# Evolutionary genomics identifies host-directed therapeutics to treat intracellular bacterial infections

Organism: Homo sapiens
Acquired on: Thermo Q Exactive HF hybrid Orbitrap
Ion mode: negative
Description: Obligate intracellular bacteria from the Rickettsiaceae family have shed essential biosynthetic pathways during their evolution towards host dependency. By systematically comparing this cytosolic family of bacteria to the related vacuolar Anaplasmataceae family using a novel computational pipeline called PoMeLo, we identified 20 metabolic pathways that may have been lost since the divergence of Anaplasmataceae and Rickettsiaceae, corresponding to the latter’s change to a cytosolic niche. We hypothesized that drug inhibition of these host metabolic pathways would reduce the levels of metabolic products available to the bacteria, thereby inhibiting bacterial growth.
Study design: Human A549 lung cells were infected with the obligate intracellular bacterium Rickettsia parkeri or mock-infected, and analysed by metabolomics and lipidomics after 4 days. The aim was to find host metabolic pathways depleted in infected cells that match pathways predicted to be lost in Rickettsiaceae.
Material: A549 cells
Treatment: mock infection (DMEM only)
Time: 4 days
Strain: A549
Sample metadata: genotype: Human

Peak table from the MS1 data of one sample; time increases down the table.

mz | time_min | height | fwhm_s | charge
219.8452 | 6.64 | 5.0e5 | 4 | -
261.8131 | 6.64 | 3.2e5 | 5 | -
221.9028 | 6.64 | 2.7e5 | 3 | -
400.1642 | 6.64 | 1.7e5 | 2 | -
93.0079 | 6.64 | 1.5e5 | 160 | -
232.0825 | 6.64 | 1.4e5 | 2 | -
184.9856 | 6.64 | 1.3e5 | 2 | -
249.0550 | 6.64 | 1.3e5 | 2 | -
267.0808 | 6.64 | 1.2e5 | 5 | -
247.0396 | 6.64 | 1.1e5 | 5 | -
191.0198 | 6.64 | 1.0e5 | 3 | -
116.0039 | 6.64 | 1.0e5 | 2 | -
256.8219 | 6.65 | 7.4e5 | 4 | -
258.8188 | 6.65 | 6.5e5 | 4 | -
134.9433 | 6.65 | 4.9e5 | 2 | -
293.1508 | 6.65 | 3.5e5 | 2 | -
221.8423 | 6.65 | 3.3e5 | 4 | -
78.9590 | 6.65 | 3.2e5 | 2 | -
219.0446 | 6.65 | 2.3e5 | 2 | -
159.8451 | 6.65 | 2.1e5 | 2 | -
315.8333 | 6.65 | 2.0e5 | 4 | -
255.0209 | 6.65 | 1.4e5 | 2 | -
317.8303 | 6.65 | 1.3e5 | 4 | -
211.8740 | 6.65 | 1.2e5 | 2 | -
164.7964 | 6.65 | 1.2e5 | 4 | -
63.9560 | 6.65 | 1.1e5 | 4 | -
175.8396 | 6.65 | 1.1e5 | 6 | -
364.1879 | 6.65 | 1.1e5 | 2 | -
64.4552 | 6.65 | 1.0e5 | 4 | -
172.8423 | 6.65 | 8.5e5 | 6 | 1
208.9346 | 6.65 | 4.1e5 | 3 | -
90.9874 | 6.65 | 2.6e5 | 9 | -
210.9313 | 6.65 | 1.7e5 | 3 | -
260.8158 | 6.65 | 1.6e5 | 5 | -
644.3421 | 6.66 | 2.8e5 | 3 | 1
232.8537 | 6.66 | 1.3e5 | 4 | -
174.9468 | 6.67 | 2.5e5 | 3 | -
176.8365 | 6.67 | 2.4e5 | 6 | -
234.8507 | 6.67 | 1.2e5 | 4 | -
100.9336 | 6.71 | 1.2e6 | 2 | -
